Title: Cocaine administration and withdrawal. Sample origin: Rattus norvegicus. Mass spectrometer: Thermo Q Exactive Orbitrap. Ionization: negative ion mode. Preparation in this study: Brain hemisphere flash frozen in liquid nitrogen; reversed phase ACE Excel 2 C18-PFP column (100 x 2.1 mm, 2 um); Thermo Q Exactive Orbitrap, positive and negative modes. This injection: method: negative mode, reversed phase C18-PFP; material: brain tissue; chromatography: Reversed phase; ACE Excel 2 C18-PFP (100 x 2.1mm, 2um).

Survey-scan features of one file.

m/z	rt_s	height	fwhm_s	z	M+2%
459.3	117	8.8e3	3	-	-
434.1	117	3.4e4	2	1	-
862.1	117	1.7e4	2	1	25
358.2	117	1.1e4	6	-	-
387.1	117	6.2e3	3	-	-
178.1	118	1.6e4	2	-	-
912.3	118	5.4e3	10	1	-
533.1	118	2.5e4	1	1	-
489.1	118	1.7e4	1	-	-
541.3	118	1.7e4	2	-	-
361.2	118	1.3e4	2	1	27
488.4	118	1.1e4	2	-	-
555.2	118	1.1e4	2	-	-
842.2	118	8.9e3	5	1	-
350.1	118	7.0e3	3	-	-
430.2	118	5.9e3	2	1	-
288.2	118	5.3e3	2	-	-
300.2	119	7.1e3	2	-	-
823.4	119	7.0e3	3	1	-
481.3	119	7.0e3	2	1	-
283.1	119	9.3e3	3	-	-
194.1	120	2.6e4	2	1	-
477.2	120	1.4e4	2	1	-
716.4	120	1.1e4	2	-	-
775.6	120	1.0e4	2	-	-
874.8	120	7.5e3	3	-	-
702.3	120	6.3e3	6	-	-
528.2	120	5.5e3	3	-	-
592.2	120	2.1e4	3	1	14
251.2	120	1.2e4	2	-	-
725.3	120	7.8e3	3	-	-
694.3	120	6.6e3	4	1	-
319.2	120	6.2e3	4	-	-
962.2	121	6.6e3	3	1	-
199.1	121	6.1e3	16	-	-
402.2	121	5.6e3	3	-	-
590.3	121	2.1e4	3	1	-
637.2	121	5.4e3	3	-	-
313.1	122	3.1e4	2	1	-
178.1	122	1.0e4	2	-	-
728.4	122	8.1e3	7	-	-
416.1	122	3.1e4	2	1	-
173.0	122	2.9e4	2	-	-
175.1	122	1.0e4	2	-	-
174.1	122	7.6e3	2	-	-
331.1	122	2.9e4	2	1	8
179.1	122	1.2e4	2	-	-
311.1	122	1.2e4	2	-	-
406.2	122	1.1e4	2	-	-
135.1	122	9.4e3	2	-	-
776.4	122	9.3e3	2	-	-
471.0	122	6.1e3	2	-	-
450.2	122	5.7e3	3	-	-
493.4	122	5.6e3	3	-	-
494.0	122	5.5e3	3	-	-
425.3	122	5.4e3	3	-	-
337.1	123	3.3e4	2	1	7
411.2	123	1.6e4	2	-	-
930.1	123	1.5e4	3	1	-
563.9	123	7.0e3	1	-	-
952.1	123	6.3e3	4	-	-
622.2	123	5.7e3	3	-	-
430.2	123	5.6e3	4	1	-
540.2	123	2.1e4	2	1	20
616.2	123	1.0e4	3	-	-
556.3	123	5.4e3	3	-	-
729.2	123	5.4e3	6	-	-
502.1	124	2.5e4	2	1	6
182.0	124	2.2e4	2	-	-
728.6	124	7.9e3	3	-	-
138.1	124	7.5e3	2	-	-
315.2	124	6.7e3	2	-	-
129.1	124	6.7e3	4	-	-
549.2	124	1.7e4	2	1	-
395.2	125	2.4e4	3	-	-
455.3	125	9.8e3	3	-	-
434.1	125	9.2e3	3	1	-
201.1	125	7.6e3	2	-	-
267.2	125	5.6e3	3	-	-
221.1	125	8.3e3	2	-	-
583.7	125	6.5e3	2	1	-
484.2	125	5.3e3	3	-	-
675.2	126	1.6e4	3	1	-
863.9	126	1.3e4	2	1	-
677.3	126	1.1e4	2	1	-
399.2	126	8.6e3	2	-	-
514.3	126	7.8e3	4	-	-
164.0	126	6.8e3	3	-	-
260.1	126	2.7e4	2	1	9
236.2	126	1.3e4	2	-	-
537.1	126	1.2e4	2	1	-
689.6	126	1.1e4	2	-	-
348.0	126	9.8e3	2	-	-
212.1	126	9.3e3	2	-	-
539.1	126	6.9e3	4	-	-
424.1	126	6.1e3	2	-	-
288.2	127	2.1e4	3	1	15
576.2	127	2.0e4	3	1	-
545.0	127	1.8e4	2	1	-
845.1	127	1.2e4	2	-	-
